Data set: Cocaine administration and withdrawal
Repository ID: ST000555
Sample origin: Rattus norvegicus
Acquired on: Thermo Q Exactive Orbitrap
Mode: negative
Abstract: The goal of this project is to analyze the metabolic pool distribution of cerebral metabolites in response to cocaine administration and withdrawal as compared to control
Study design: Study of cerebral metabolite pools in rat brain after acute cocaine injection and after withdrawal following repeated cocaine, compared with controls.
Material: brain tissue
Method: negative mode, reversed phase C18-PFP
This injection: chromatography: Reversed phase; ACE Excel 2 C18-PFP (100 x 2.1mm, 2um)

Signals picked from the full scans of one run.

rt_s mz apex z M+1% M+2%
376 370.8 1.3e4 - - -
376 930.8 1.3e4 1 35 -
376 909.9 9.1e3 - - -
376 754.8 8.2e3 - - -
376 454.6 7.9e3 - - -
376 568.5 7.2e3 1 26 -
376 813.4 6.7e3 1 79 -
376 295.0 6.2e3 - - -
377 356.7 3.4e4 1 7 -
377 334.7 2.9e4 - - -
377 484.6 2.7e4 1 13 -
377 824.8 1.7e4 - - -
377 506.9 1.5e4 - - -
377 612.9 1.3e4 - - -
377 348.0 1.1e4 - - -
377 378.7 1.0e4 - - -
377 286.9 9.2e3 - - -
377 590.6 8.2e3 - - -
377 520.6 6.7e3 - - -
377 749.7 6.2e3 1 37 -
377 654.7 6.1e3 - - -
377 498.7 5.7e3 - - -
377 438.9 5.5e3 - - -
377 440.6 2.5e4 - - -
377 389.8 8.7e3 - - -
377 439.9 7.8e3 - - -
377 264.8 7.7e3 - - -
377 436.9 7.1e3 1 25 -
377 348.8 5.5e3 - - -
377 542.8 5.5e3 - - -
377 318.7 5.4e3 - - -
378 145.0 2.0e4 1 10 -
378 228.8 1.7e4 - - -
378 272.8 1.5e4 - - -
378 185.0 1.4e4 - - -
378 367.9 5.5e3 - - -
378 416.9 7.1e3 - - -
379 101.0 1.7e4 - - -
379 206.8 6.5e3 - - -
381 244.9 5.5e3 - - -
